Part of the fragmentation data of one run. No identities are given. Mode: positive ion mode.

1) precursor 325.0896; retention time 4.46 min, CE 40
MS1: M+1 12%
ProductMz  Intensity
---------------------
325.0898   100.00
214.8946   22.53
214.9214   17.35
300.9752   10.47
300.9407   3.76
306.1636   3.56
226.0749   3.09
173.1257   3.04
155.1672   3.00
123.9447   2.78

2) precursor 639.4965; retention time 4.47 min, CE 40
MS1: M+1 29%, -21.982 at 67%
ProductMz  Intensity
---------------------
214.0728   100.00
639.4980   29.81
300.9778   23.11
509.1483   8.01
578.8672   6.87
95.0737    6.23
90.0127    5.58
79.8767    5.58

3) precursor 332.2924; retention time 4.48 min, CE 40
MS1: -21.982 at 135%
ProductMz  Intensity
---------------------
215.8923   100.00
215.8653   72.31
332.2935   30.18
300.9484   28.47
309.8327   17.40

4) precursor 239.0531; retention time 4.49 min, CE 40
ProductMz  Intensity
---------------------
239.0526   100.00
84.9602    83.45
181.9174   58.50
220.9062   56.98
210.8851   54.74
55.9352    48.49
57.0708    48.36
109.1021   40.70
53.9399    36.30
225.9427   35.25
133.0654   34.25
95.0857    33.35
81.0705    31.64
224.9701   29.32
83.0856    28.05
58.0066    28.03
205.1255   26.86
174.9016   26.78

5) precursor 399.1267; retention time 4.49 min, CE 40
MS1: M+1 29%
ProductMz  Intensity
---------------------
399.1272   100.00
136.0618   53.12
300.9769   13.70
58.9470    11.80

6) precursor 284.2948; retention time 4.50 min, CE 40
ProductMz  Intensity
---------------------
284.2952   100.00
242.0582   28.39
152.0570   28.30
270.8394   26.86
84.9600    22.56
255.8805   21.47
226.8943   19.59
270.0522   19.30
253.8647   14.70
182.8894   12.92
57.0707    11.72
269.8951   11.68
208.8838   11.08
181.0493   10.21
113.8699   9.92
265.9016   8.50
55.0550    8.50
270.9087   8.20
137.9445   8.05
57.9355    7.75

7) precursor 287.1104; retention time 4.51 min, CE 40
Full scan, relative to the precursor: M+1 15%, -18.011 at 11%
ProductMz  Intensity
---------------------
287.1100   100.00
81.0340    5.63
70.0658    5.03
272.8353   4.53
273.8872   4.19
55.9350    4.01
226.8936   3.58
203.0341   3.57
261.8913   3.18

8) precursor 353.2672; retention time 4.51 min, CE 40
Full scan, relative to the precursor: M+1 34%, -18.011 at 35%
ProductMz  Intensity
---------------------
213.9016   100.00
353.2667   28.61
300.9676   27.12
84.9601    7.13
65.0970    5.91
111.0090   5.72
90.9767    5.60

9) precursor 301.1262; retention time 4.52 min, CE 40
ProductMz  Intensity
---------------------
301.1294   100.00
216.9972   15.99
291.0396   4.08
286.0478   3.26
273.0290   3.01
258.0523   2.43
84.9602    2.06
95.9018    2.05
66.9432    1.99

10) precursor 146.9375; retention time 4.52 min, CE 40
ProductMz  Intensity
---------------------
62.4116    100.00
90.9478    87.35
126.3574   73.63
60.6949    65.58

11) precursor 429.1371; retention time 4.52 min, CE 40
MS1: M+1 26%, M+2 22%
ProductMz  Intensity
---------------------
429.1371   100.00
136.0622   21.01
300.9696   10.91
214.2362   7.24
152.0565   7.12
125.1046   6.49
146.1341   6.45
336.9482   6.06
103.1238   5.67
58.9440    5.33

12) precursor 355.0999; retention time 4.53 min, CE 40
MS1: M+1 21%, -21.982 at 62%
ProductMz  Intensity
---------------------
216.7813   100.00
355.1020   93.12
300.9751   20.92
211.9789   19.65
219.8252   12.63
176.0730   10.87
114.0276   10.09
66.0057    9.91

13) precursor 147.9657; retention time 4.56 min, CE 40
ProductMz  Intensity
---------------------
84.9601    100.00
62.3750    56.98
103.9396   42.85
54.9868    42.09
68.4389    40.75
126.7074   38.11
105.7034   37.18
136.6808   34.84
65.5274    34.79
57.1833    34.35

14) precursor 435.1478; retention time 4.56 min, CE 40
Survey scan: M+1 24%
ProductMz  Intensity
---------------------
435.1473   100.00
213.7758   41.50
213.7491   31.59
300.9811   17.02
191.0704   9.35
395.8182   6.39
62.0149    4.46

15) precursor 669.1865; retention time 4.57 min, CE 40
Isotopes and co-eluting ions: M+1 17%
ProductMz  Intensity
---------------------
669.1827   100.00
216.7509   99.17
300.9474   38.16
300.9805   33.28
548.8195   23.52
536.9233   22.44

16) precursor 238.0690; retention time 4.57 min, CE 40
ProductMz  Intensity
---------------------
238.0685   100.00
84.9602    62.84
55.9353    33.13
196.9202   32.52
208.9563   31.57
223.9778   27.81
224.9277   27.61
193.9647   26.71
226.9674   24.65
134.8623   24.07
56.9655    23.82
179.0701   22.17
132.0890   22.09
199.9985   19.38

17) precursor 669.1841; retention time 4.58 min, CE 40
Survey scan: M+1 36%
ProductMz  Intensity
---------------------
216.7957   100.00
669.1831   93.12
216.7696   50.93
300.9652   48.02
334.8526   18.21
66.0143    14.65

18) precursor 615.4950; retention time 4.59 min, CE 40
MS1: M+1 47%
ProductMz  Intensity
---------------------
615.4938   100.00
300.9729   29.71
514.7010   13.70
300.9072   12.62
372.9908   10.91
277.9215   10.89
339.8027   10.44
70.8962    9.69

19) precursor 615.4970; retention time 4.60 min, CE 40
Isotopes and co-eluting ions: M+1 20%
ProductMz  Intensity
---------------------
615.4968   100.00
300.9565   68.51
272.0249   12.87
299.1644   12.26

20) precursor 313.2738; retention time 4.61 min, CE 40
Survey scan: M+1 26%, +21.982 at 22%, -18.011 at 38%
ProductMz  Intensity
---------------------
313.2731   100.00
215.7799   48.07
140.0682   35.94
89.0601    27.00
135.0645   26.90
300.9656   26.83
215.8189   26.61
81.0703    25.81
57.0707    24.35
56.9656    20.48
196.1314   19.52
70.0657    18.49
181.0506   17.61
71.0861    16.26
57.0343    15.36
85.0289    14.99
269.3228   14.75
93.0702    13.40
207.1887   13.10
119.1054   13.09
109.1015   12.76

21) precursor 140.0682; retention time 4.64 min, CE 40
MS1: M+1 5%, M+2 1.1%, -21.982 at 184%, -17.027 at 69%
ProductMz  Intensity
---------------------
62.3878    100.00
125.0232   85.50
89.0306    58.59
52.4105    57.18
80.2240    51.90

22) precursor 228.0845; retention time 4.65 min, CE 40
ProductMz  Intensity
---------------------
183.9124   100.00
228.0850   65.53
201.9228   49.02
142.0864   44.14
55.9352    37.30
70.0658    30.32
168.9255   21.67
203.9391   17.91
219.9330   13.21
168.0744   11.71
186.9357   11.40
213.9223   11.32
196.9204   9.30
185.9281   8.97
214.9307   6.45
209.9291   6.32
169.9330   5.63
124.0753   4.53
60.0815    4.32
114.0551   4.20
197.9281   3.67
167.9173   3.54

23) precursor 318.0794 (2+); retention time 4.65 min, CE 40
ProductMz  Intensity
---------------------
318.0783   100.00
237.0517   19.41
216.5436   17.33
219.0181   15.71
157.0473   13.94
182.0333   13.27
158.9963   13.26
242.0540   13.13
98.9756    10.83
273.0939   9.18
263.0608   8.53
161.0289   7.92
97.0284    7.79
127.0393   5.50
85.0289    5.50
216.5691   5.44
86.0967    5.31
279.0379   5.19
300.9479   5.10
191.0393   4.75
177.0073   4.71
201.0082   4.69

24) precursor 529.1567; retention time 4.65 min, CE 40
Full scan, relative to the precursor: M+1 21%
ProductMz  Intensity
---------------------
529.1561   100.00
215.2676   22.99
367.1020   6.33
300.9753   5.56
300.9397   2.12
226.0781   1.97
200.2169   1.93
185.9156   1.82
79.9816    1.80
255.2775   1.72

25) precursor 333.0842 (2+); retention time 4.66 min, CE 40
ProductMz  Intensity
---------------------
333.0812   100.00
236.0441   28.26
252.0568   25.45
242.0561   25.15
171.0635   19.63
182.0345   15.73
98.9757    13.62
234.9906   12.22
164.0231   11.80
263.0610   11.18
202.0714   10.98
219.0024   10.92
97.0288    10.62
85.0290    10.17
139.0846   9.62
109.0286   8.67
69.0340    8.21
170.9962   8.19
203.0535   7.00
254.0564   6.79
236.5451   6.61
161.0290   6.54

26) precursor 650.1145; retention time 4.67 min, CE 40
ProductMz  Intensity
---------------------
378.0249   100.00
326.0075   70.64
347.0934   69.25
300.9743   64.16
234.9899   60.21
277.0022   53.84
348.0965   48.72
365.1056   47.44
379.0358   47.30
366.1068   43.87
58.9221    38.47
275.9942   35.23
488.1422   34.82
209.9598   33.80
136.8838   33.14
184.0134   31.96
320.8680   31.53

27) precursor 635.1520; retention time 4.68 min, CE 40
ProductMz  Intensity
---------------------
635.1606   100.00
217.7078   63.96
300.9633   16.39
62.3638    10.84
162.5238   9.33
72.8578    8.89
78.8165    8.81
358.1306   8.41
169.6750   8.25
104.7158   7.87
114.5186   7.87

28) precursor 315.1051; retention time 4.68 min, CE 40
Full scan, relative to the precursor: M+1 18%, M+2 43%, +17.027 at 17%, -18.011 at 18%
ProductMz  Intensity
---------------------
315.1074   100.00
216.9397   21.35
300.9613   10.19
216.9129   9.43
84.9600    6.54
89.0608    5.90
70.0659    5.79
170.0809   5.07
273.0286   4.99

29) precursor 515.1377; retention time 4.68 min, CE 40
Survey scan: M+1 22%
ProductMz  Intensity
---------------------
515.1354   100.00
218.1754   35.18
347.0950   31.45
300.9629   10.68
361.0966   5.36
245.2751   5.34
512.7349   5.25
54.9472    4.94
66.9786    4.82
59.0540    4.23

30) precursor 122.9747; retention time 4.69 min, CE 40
ProductMz  Intensity
---------------------
72.9378    100.00
95.0496    67.66
86.4309    49.65
120.6035   42.18
55.3491    41.57

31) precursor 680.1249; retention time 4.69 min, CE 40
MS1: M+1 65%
ProductMz  Intensity
---------------------
300.9690   100.00
356.0185   40.53
428.4636   22.68

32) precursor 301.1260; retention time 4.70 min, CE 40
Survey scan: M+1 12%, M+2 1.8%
ProductMz  Intensity
---------------------
301.1248   100.00
273.0259   0.62
84.9598    0.59
70.0654    0.57
72.0813    0.56
258.0524   0.52

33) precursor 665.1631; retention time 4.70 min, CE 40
ProductMz  Intensity
---------------------
665.1696   100.00
217.0115   49.19
300.9757   14.66
300.9432   9.71
327.7624   7.91
537.2295   7.39
103.0510   7.24
69.8920    6.25

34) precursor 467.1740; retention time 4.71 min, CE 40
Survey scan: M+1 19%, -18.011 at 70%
ProductMz  Intensity
---------------------
467.1761   100.00
213.9856   14.47
422.8051   8.11
336.8064   6.29
335.0952   5.68
213.9476   4.64
305.1212   3.55
214.0263   3.38
300.9755   3.31
354.8143   3.03
364.7997   2.96
362.8336   2.77
121.8619   2.51
228.9773   2.46
213.9118   2.32
51.9066    2.30
179.8783   2.27
247.7348   2.09

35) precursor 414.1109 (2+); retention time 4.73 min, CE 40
ProductMz  Intensity
---------------------
414.1094   100.00
333.0834   19.37
236.0443   15.27
215.9850   13.98
219.0174   13.11
182.0335   12.73
242.0548   10.02
212.0433   9.49
85.0291    9.37
191.0391   8.35
263.0590   8.18
323.0804   8.13
158.9966   7.85
344.0850   7.42
252.0568   7.37
279.0399   7.25
97.0287    6.88
98.9756    6.26
170.9959   6.14
69.0340    5.31
201.0074   5.12
261.0274   4.55

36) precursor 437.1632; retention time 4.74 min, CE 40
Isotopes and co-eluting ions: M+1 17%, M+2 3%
ProductMz  Intensity
---------------------
437.1621   100.00
275.1095   2.32
300.9831   0.68
300.9390   0.58

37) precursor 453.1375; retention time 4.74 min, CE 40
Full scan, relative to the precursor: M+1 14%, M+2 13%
ProductMz  Intensity
---------------------
453.1345   100.00
215.2134   20.68
333.0834   17.02
215.1865   14.82
300.9667   9.78
219.0180   6.38
279.0374   4.27
98.9759    3.74
261.0283   3.72
70.0659    3.41
246.1313   3.35
139.9717   3.03
220.7432   2.92

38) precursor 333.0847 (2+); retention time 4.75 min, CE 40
ProductMz  Intensity
---------------------
333.0831   100.00
236.0443   21.95
242.0549   16.55
252.0572   15.48
219.0179   8.87
98.9758    8.82
182.0336   7.63
263.0604   7.27
158.9967   7.26
164.0232   6.50
97.0288    5.97
85.0290    5.68
254.0548   5.57
236.5461   4.68
317.0701   4.55
201.0072   4.45
191.0395   4.41
173.0286   4.38
69.0342    4.14
170.9964   4.13
110.9757   4.09
109.0289   3.99

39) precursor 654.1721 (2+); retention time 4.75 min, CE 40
ProductMz  Intensity
---------------------
215.6022   100.00
681.1322   42.68
140.0475   40.36
145.0501   38.94
276.9999   32.62
234.9909   27.08
127.0388   26.78
97.0286    23.35
300.9528   22.52
109.0286   19.97
163.0599   18.09
216.9796   13.06
300.9886   13.05
683.1304   12.94
236.9890   12.56
158.9752   10.33
141.0540   9.82
682.1290   9.82
204.8115   9.33
188.2612   8.91
140.4759   7.60
403.0900   7.59

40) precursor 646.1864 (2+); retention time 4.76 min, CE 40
ProductMz  Intensity
---------------------
333.0838   100.00
646.1873   23.27
236.0444   22.02
333.5853   19.73
242.0551   12.63
252.0570   12.41
145.0497   8.56
219.0178   8.12
97.0290    7.76
182.0338   7.23
665.1603   6.11
109.0289   5.81
300.9587   5.77
127.0391   5.69
158.9965   5.38
279.0392   5.35
261.0279   5.05
173.0283   4.75
191.0389   4.65
170.9963   4.46
212.0452   4.45
141.0548   4.40

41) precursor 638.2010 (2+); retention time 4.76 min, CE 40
ProductMz  Intensity
---------------------
215.3099   100.00
649.1826   69.38
325.0948   63.77
245.0497   49.66
145.0498   46.41
97.0289    37.62
109.0291   27.44
127.0389   26.59
305.0730   25.00
325.5957   24.52
263.0625   21.06
155.0191   20.83
244.0690   19.92
650.1868   19.90
509.1338   18.25
300.9508   18.24
169.0350   17.90
487.1353   17.04
228.0568   15.43
203.0406   14.90
141.0543   14.31
143.0199   13.88

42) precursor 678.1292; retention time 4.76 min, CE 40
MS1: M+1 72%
ProductMz  Intensity
---------------------
354.0234   100.00
232.9954   56.15
300.9796   53.96
300.9413   47.05
376.0302   41.97
528.7925   32.08
347.0977   32.03
275.0067   29.88
169.1443   26.54
215.1158   26.10

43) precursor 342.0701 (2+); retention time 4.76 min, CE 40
ProductMz  Intensity
---------------------
180.1385   100.00
85.0290    57.52
162.1278   48.38
216.3399   34.26
279.0010   27.09
97.0290    26.28
109.0289   21.93
69.0342    19.50
145.0495   19.31
127.0391   19.26
243.9791   17.87
251.0419   16.74
236.9905   16.46
140.0468   14.48
297.0126   11.89
261.0445   11.63
141.0548   11.17
70.0657    10.44
81.0340    10.20
105.0700   9.18
176.9701   7.99
181.0494   7.95

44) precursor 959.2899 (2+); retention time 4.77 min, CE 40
ProductMz  Intensity
---------------------
213.5366   100.00
300.9604   28.39
646.1849   17.68
333.0847   6.16
1793.9652  6.13
274.0307   5.61
441.4927   5.18
646.7003   5.12
188.0050   4.88
190.8976   4.57
188.5934   4.43

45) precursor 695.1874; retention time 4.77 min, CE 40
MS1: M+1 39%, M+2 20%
ProductMz  Intensity
---------------------
300.9730   100.00
695.1788   58.98
226.1585   15.86
116.1145   13.84

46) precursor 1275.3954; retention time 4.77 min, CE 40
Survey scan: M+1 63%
ProductMz  Intensity
---------------------
214.7988   100.00
300.9730   23.60
649.1888   9.53
1095.8785  8.21
352.4014   8.20
265.7976   8.04
444.8625   7.86
477.0976   7.55

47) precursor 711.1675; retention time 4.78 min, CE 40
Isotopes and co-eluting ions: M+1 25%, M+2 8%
ProductMz  Intensity
---------------------
665.1597   100.00
219.0176   83.20
201.0078   82.08
279.0385   70.90
98.9755    60.55
234.9895   59.18
276.9997   57.37
261.0288   47.36
300.9737   45.53
525.1136   39.62
158.9737   37.43
158.9966   31.81
200.9872   31.47
549.0863   30.88
670.9755   25.00
288.7982   24.90
167.1233   24.83
124.8401   24.17
246.1351   22.83
518.2519   21.24

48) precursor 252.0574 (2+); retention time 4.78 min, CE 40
ProductMz  Intensity
---------------------
252.0562   100.00
136.0618   45.09
182.0335   32.81
236.0446   26.12
98.9759    22.35
237.0512   14.97
85.0285    12.63
97.0283    12.36
158.9962   12.15
236.5473   11.85
110.9749   10.68
173.0278   9.30
191.0384   9.13
104.1070   9.08
73.0287    8.95
219.0168   8.86
127.0385   8.84
164.0228   8.44
81.0338    8.09
90.0915    7.70
109.0282   7.49
116.9857   7.47

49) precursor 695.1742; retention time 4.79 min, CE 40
ProductMz  Intensity
---------------------
695.1797   100.00
300.9566   25.51
525.1151   9.40
245.0504   9.07
279.0381   8.84
98.9759    7.12
467.1596   6.29
649.1828   6.21
540.5544   5.83
484.2611   5.80
400.6922   5.60
235.2147   5.27
151.8603   5.09
158.9187   4.94

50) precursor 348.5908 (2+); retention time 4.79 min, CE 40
ProductMz  Intensity
---------------------
348.5908   100.00
242.0551   46.27
267.0629   41.70
219.0176   39.13
158.9967   37.44
98.9758    37.19
139.0390   32.16
171.0654   28.64
213.9190   24.05
251.0500   24.05
279.0390   21.57
263.0599   21.24
261.0284   19.63
97.0290    19.12
237.0269   17.71
182.0339   17.45
85.0290    15.29
247.0395   14.34
170.9967   13.80
201.0067   13.33
212.0444   12.98
254.0553   12.43

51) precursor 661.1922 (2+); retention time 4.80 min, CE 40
ProductMz  Intensity
---------------------
348.0888   100.00
333.0838   55.37
661.1891   42.87
348.5924   26.86
300.9591   26.76
182.0338   20.39
219.0180   17.02
279.0395   16.71
333.5864   14.90
242.0553   14.01
267.0625   12.63
171.0656   12.32
251.0498   11.86
191.0396   11.54
261.0296   10.54
158.9969   9.78
665.1568   9.67
263.0605   9.27
236.0432   9.01
127.0393   8.94
98.9756    8.72
201.0068   8.69

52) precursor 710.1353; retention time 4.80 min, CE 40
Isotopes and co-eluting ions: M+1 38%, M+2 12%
ProductMz  Intensity
---------------------
300.9722   100.00
386.0294   78.56
234.9903   23.85
277.0029   21.33
275.9913   18.70
241.9521   18.60
138.9911   16.77
324.2265   16.55
222.9290   16.46
161.9073   15.86
75.8904    14.73
159.1536   14.55

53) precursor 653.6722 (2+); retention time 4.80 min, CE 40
ProductMz  Intensity
---------------------
214.7203   100.00
300.9501   24.18
681.1284   14.55
97.0289    14.39
300.9870   13.89
145.0492   13.56
214.6961   12.50
140.0465   12.26
171.0639   9.48
109.0288   8.20
116.7189   8.10
205.9605   7.30
244.2999   7.17
119.9321   6.89
92.6586    6.78

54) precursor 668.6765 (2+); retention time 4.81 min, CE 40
ProductMz  Intensity
---------------------
219.3505   100.00
171.0642   31.08
170.0575   26.22
277.0020   24.84
300.9585   24.13
181.1868   20.70
155.0345   18.71

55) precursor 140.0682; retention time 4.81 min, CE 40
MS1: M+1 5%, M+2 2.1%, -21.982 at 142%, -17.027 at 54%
ProductMz  Intensity
---------------------
125.0232   100.00
78.8711    94.73
79.9679    80.71

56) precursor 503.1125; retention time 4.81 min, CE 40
ProductMz  Intensity
---------------------
503.1109   100.00
214.9834   19.53
98.9757    14.78
219.0180   13.66
214.9573   8.99
237.0265   8.09
158.9955   7.98
300.9594   6.41
185.0114   5.94
124.9905   5.55
363.0587   5.27
143.0015   4.46
110.9747   3.82
201.0060   3.69
55.8996    2.91
205.0457   2.78
329.0538   2.44
422.2180   2.39
55.9022    2.25
351.1524   2.07
119.9209   2.05
177.0062   2.03

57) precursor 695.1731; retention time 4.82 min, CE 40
ProductMz  Intensity
---------------------
695.1782   100.00
300.9625   13.68
219.0183   12.48
525.1106   10.21
98.9757    8.65
279.0394   8.62
237.0285   6.71
182.1249   4.18

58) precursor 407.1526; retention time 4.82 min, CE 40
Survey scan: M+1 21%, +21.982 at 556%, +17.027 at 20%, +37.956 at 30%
ProductMz  Intensity
---------------------
407.1526   100.00
300.9640   2.62
72.0813    1.97
70.0656    1.96
261.0950   1.95
84.0451    1.31
84.0810    1.24
164.0727   1.23
394.6985   1.13
72.0138    1.09

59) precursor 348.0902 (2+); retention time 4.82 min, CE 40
ProductMz  Intensity
---------------------
348.0887   100.00
242.0551   14.05
267.0627   12.22
219.0178   11.52
98.9758    10.09
139.0391   9.68
158.9965   9.53
171.0654   7.87
251.0498   7.65
263.0602   6.84
182.0340   6.32
279.0391   6.00
97.0289    5.42
237.0272   5.29
261.0286   5.06
85.0291    4.67
170.9968   4.32
110.9756   3.64
191.0393   3.61
201.0074   3.54
216.9330   3.43
254.0547   3.31

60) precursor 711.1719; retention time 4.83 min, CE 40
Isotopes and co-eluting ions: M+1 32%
ProductMz  Intensity
---------------------
216.0939   100.00
234.9911   71.19
216.0671   61.52
277.0016   52.69
300.9512   38.89
279.0401   34.50
219.0187   32.40
665.1531   31.74
379.0320   28.61
201.0083   25.88
429.0408   21.02
261.0305   20.29
387.0376   19.70
300.9852   19.64
158.9738   18.54
535.9468   17.97
237.0300   16.17
59.9401    12.67

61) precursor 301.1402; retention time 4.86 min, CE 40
ProductMz  Intensity
---------------------
301.1252   100.00
301.0625   0.98
301.2079   0.71
300.9654   0.54

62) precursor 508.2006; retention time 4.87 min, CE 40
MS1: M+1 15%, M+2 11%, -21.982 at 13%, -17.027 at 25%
ProductMz  Intensity
---------------------
508.2009   100.00
213.9397   21.90
213.9658   15.45
378.1387   8.75
300.9450   5.07
361.1093   4.54
300.9851   4.36
347.0911   2.64
434.1288   2.45
87.8846    2.37
164.1753   2.36
464.1807   2.35
131.9655   2.23
121.9190   2.14
155.8625   2.12
207.0639   2.08

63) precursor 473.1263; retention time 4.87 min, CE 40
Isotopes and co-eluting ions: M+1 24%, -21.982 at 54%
ProductMz  Intensity
---------------------
345.1305   100.00
473.1247   91.26
132.0448   20.73
347.0951   16.55
213.9360   15.83
302.1234   11.18
151.0614   9.84
259.1190   7.92
284.1142   7.54
300.9639   7.19
213.9740   6.79
327.1183   5.73
70.0655    5.01
134.0604   4.91
242.0925   4.91
213.8973   3.78
333.0860   3.72
257.1030   3.63
140.0676   3.17
216.9783   3.13

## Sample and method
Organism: Triticum aestivum
Instrument: Thermo Q Exactive HF-X Orbitrap
Run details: strain: Zhoumai 22; method: positive polarity, C18; material: grain; extract: 80% methanol; sample source: wheat grains; cultivar: ZM22
Project: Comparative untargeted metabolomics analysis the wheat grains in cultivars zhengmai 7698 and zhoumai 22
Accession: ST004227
